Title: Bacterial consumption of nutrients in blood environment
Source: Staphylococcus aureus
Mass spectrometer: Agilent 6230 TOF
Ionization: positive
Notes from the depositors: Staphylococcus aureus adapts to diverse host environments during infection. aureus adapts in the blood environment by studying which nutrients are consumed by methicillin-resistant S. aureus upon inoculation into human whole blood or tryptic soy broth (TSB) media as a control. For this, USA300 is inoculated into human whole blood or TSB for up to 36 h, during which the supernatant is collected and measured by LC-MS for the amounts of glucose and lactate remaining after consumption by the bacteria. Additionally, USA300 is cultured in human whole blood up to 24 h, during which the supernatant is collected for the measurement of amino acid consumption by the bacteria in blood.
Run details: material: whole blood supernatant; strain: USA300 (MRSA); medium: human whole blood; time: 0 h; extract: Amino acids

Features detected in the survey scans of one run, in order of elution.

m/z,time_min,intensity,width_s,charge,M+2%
248.084,18.96,1.4e4,34,-,-
235.101,18.96,1.3e4,13,-,-
266.106,18.96,8.1e3,8,-,-
171.088,18.98,1.8e4,16,-,-
234.111,18.98,1.2e4,11,-,-
302.970,18.98,8.7e3,14,-,-
277.104,19.00,1.0e4,69,-,-
236.109,19.00,9.5e3,8,-,-
252.990,19.00,8.4e3,26,-,-
219.138,19.00,8.3e3,31,-,-
216.084,19.01,9.2e3,17,-,-
321.027,19.01,8.4e3,50,-,-
270.113,19.03,1.5e4,75,-,-
327.142,19.03,8.9e3,10,-,-
127.044,19.05,3.7e4,5,-,-
254.111,19.05,9.5e3,16,-,-
311.029,19.08,1.5e4,92,-,-
210.103,19.10,2.5e4,124,-,-
232.108,19.10,1.4e4,7,-,-
159.005,19.11,1.8e4,15,-,-
200.006,19.11,1.7e4,36,-,-
313.997,19.11,1.1e4,12,-,-
219.056,19.11,1.0e4,255,-,-
273.079,19.11,9.9e3,9,-,-
279.109,19.15,1.3e4,56,-,-
199.082,19.15,1.0e4,12,-,-
262.089,19.16,1.2e4,21,-,-
127.032,19.18,4.0e4,13,-,-
76.036,19.18,2.0e4,93,-,-
192.080,19.18,1.2e4,13,-,-
280.155,19.18,9.5e3,21,-,-
113.048,19.18,8.9e3,43,-,-
223.101,19.20,2.1e4,101,-,-
112.553,19.21,1.3e4,19,-,-
315.026,19.23,8.7e3,16,-,-
204.023,19.23,8.7e3,31,-,-
209.183,19.25,8.2e3,13,-,-
144.119,19.26,1.8e4,29,-,-
233.078,19.28,1.4e4,9,-,-
276.090,19.30,9.6e3,32,-,-
154.071,19.30,7.9e3,29,-,-
229.115,19.31,2.1e4,240,-,-
192.075,19.31,1.2e4,8,-,-
296.157,19.31,9.3e3,52,-,-
200.051,19.33,1.4e4,11,-,-
236.113,19.33,1.0e4,6,-,-
268.124,19.33,9.8e3,37,-,-
216.083,19.33,8.4e3,6,-,-
178.117,19.35,1.0e4,11,-,-
273.078,19.35,9.4e3,7,-,-
315.032,19.35,8.8e3,5,-,-
322.183,19.36,1.8e4,7,-,-
240.124,19.36,9.9e3,107,-,-
323.169,19.36,8.0e3,14,-,-
217.046,19.38,2.1e4,7,-,-
159.008,19.38,1.7e4,13,-,-
232.151,19.38,9.0e3,24,-,-
278.205,19.40,2.1e4,9,-,-
232.102,19.40,1.5e4,25,-,-
234.113,19.40,1.4e4,68,-,-
199.085,19.41,1.1e4,15,-,-
276.214,19.41,8.3e3,97,-,-
159.005,19.43,1.9e4,24,-,-
272.100,19.43,1.0e4,50,-,-
322.189,19.46,1.9e4,7,-,-
399.245,19.46,9.0e3,38,-,-
413.227,19.46,8.8e3,56,-,-
248.088,19.50,1.3e4,13,-,-
216.084,19.50,8.6e3,5,-,-
145.006,19.50,7.8e3,29,-,-
272.965,19.50,7.8e3,20,-,-
127.044,19.51,4.1e4,15,-,-
236.120,19.53,9.8e3,5,-,-
212.104,19.53,9.6e3,79,-,-
246.065,19.55,2.1e4,38,-,-
302.970,19.55,9.2e3,29,-,-
182.106,19.58,2.9e4,15,-,-
232.106,19.58,1.5e4,7,-,-
291.102,19.58,1.1e4,76,-,-
313.999,19.58,1.1e4,51,-,-
315.028,19.58,9.4e3,21,-,-
216.090,19.58,8.8e3,23,-,-
322.185,19.60,1.7e4,17,-,-
170.074,19.60,1.4e4,28,-,-
233.077,19.61,1.6e4,28,-,-
192.078,19.61,1.3e4,7,-,-
127.032,19.63,4.1e4,10,-,-
144.119,19.63,1.8e4,36,-,-
200.026,19.65,1.6e4,9,-,-
204.026,19.66,8.4e3,10,-,-
241.097,19.68,3.5e4,23,-,-
236.109,19.68,1.0e4,7,-,-
281.133,19.70,1.1e4,10,-,-
285.115,19.71,1.5e4,8,-,-
204.124,19.71,1.0e4,160,-,-
104.059,19.71,8.4e3,40,-,-
279.117,19.73,1.3e4,16,-,-
276.095,19.73,9.1e3,12,-,-
154.073,19.73,8.0e3,47,-,-
229.117,19.75,2.1e4,29,-,-
293.129,19.75,2.0e4,59,-,-
142.069,19.75,1.0e4,10,-,-
232.151,19.76,8.4e3,14,-,-
204.020,19.76,8.2e3,6,-,-
327.143,19.78,1.0e4,20,-,-
178.117,19.78,9.7e3,9,-,-
232.105,19.80,1.6e4,27,-,-
235.105,19.80,1.4e4,18,-,-
178.122,19.80,1.1e4,31,-,-
172.087,19.81,1.1e4,94,-,-
199.086,19.81,1.1e4,12,-,-
175.031,19.81,8.4e3,27,-,-
329.156,19.81,7.9e3,17,-,-
170.077,19.83,1.4e4,6,-,-
240.124,19.83,1.0e4,32,-,-
276.086,19.83,8.7e3,14,-,-
179.541,19.85,1.0e4,80,-,-
268.125,19.85,9.9e3,11,-,-
199.127,19.85,9.7e3,134,-,-
127.043,19.86,3.9e4,8,-,-
246.122,19.86,1.3e4,6,-,-
327.076,19.86,1.1e4,16,-,-
176.043,19.86,9.4e3,36,-,-
192.080,19.88,1.1e4,10,-,-
204.026,19.88,8.6e3,14,-,-
154.071,19.88,7.9e3,13,-,-
297.148,19.90,1.1e4,21,-,-
209.184,19.90,8.8e3,15,-,-
224.106,19.91,8.6e3,38,-,-
323.164,19.91,7.9e3,28,-,-
399.243,19.93,8.3e3,51,-,-
159.010,19.95,1.8e4,10,-,-
200.053,19.95,1.3e4,15,-,-
315.030,19.95,9.7e3,10,-,-
295.205,19.96,2.3e4,129,-,-
200.006,19.96,1.7e4,24,-,-
319.141,19.98,8.1e3,8,-,-
212.101,20.00,9.5e3,17,-,-
112.551,20.01,1.4e4,79,-,-
228.096,20.03,2.8e4,34,-,-
153.074,20.03,1.0e4,120,-,-
159.007,20.05,1.8e4,53,-,-
248.085,20.05,1.3e4,9,-,-
272.102,20.05,1.1e4,18,-,-
199.085,20.05,9.9e3,10,-,-
315.024,20.05,9.5e3,4,-,-
142.069,20.06,9.5e3,12,-,-
280.160,20.08,9.9e3,19,-,-
144.116,20.10,1.7e4,7,-,-
246.122,20.10,1.4e4,33,-,-
281.135,20.10,1.2e4,37,-,-
327.143,20.10,1.2e4,19,-,-
113.047,20.10,9.6e3,38,-,-
325.156,20.10,8.1e3,9,-,-
241.096,20.11,3.5e4,15,-,-
213.108,20.13,1.8e4,74,-,-
216.090,20.13,8.9e3,5,-,-
189.064,20.13,7.9e3,11,-,-
246.065,20.15,2.2e4,45,-,-
262.093,20.15,1.4e4,25,-,-
337.052,20.15,9.9e3,43,-,-
276.089,20.15,8.9e3,11,-,-
287.092,20.16,1.5e4,33,-,-
327.075,20.18,1.1e4,23,-,-
142.068,20.18,1.0e4,6,-,-
272.966,20.18,8.4e3,87,-,-
233.072,20.20,1.6e4,7,-,-
115.552,20.20,8.2e3,151,-,-
144.119,20.21,1.6e4,6,-,-
203.096,20.21,9.0e3,10,-,-
297.157,20.23,1.2e4,16,-,-
233.078,20.25,1.6e4,14,-,-
279.119,20.25,1.4e4,24,-,-
144.116,20.28,1.6e4,7,-,-
232.102,20.28,1.5e4,13,-,-
212.106,20.28,9.1e3,36,-,-
295.157,20.30,3.9e4,15,-,-
293.133,20.30,2.1e4,49,-,-
272.103,20.30,1.1e4,28,-,-
254.114,20.30,1.0e4,27,-,-
266.105,20.30,8.4e3,9,-,-
195.097,20.31,3.6e4,163,-,-
182.104,20.31,2.6e4,42,-,-
171.089,20.31,2.0e4,101,-,-
322.185,20.31,1.8e4,7,-,-
313.996,20.31,1.1e4,8,-,-
254.118,20.31,8.5e3,11,-,-
127.069,20.33,3.2e4,9,-,-
315.028,20.35,1.1e4,22,-,-
175.030,20.40,8.0e3,22,-,-
228.100,20.41,3.0e4,7,-,-
276.087,20.41,9.3e3,6,-,-
216.084,20.41,8.9e3,10,-,-
352.954,20.41,8.5e3,103,-,-
189.062,20.41,8.3e3,22,-,-
296.157,20.43,1.0e4,44,-,-
293.135,20.45,2.2e4,10,-,-
200.006,20.45,1.7e4,21,-,-
232.105,20.45,1.6e4,24,-,-
170.077,20.46,1.5e4,37,-,-
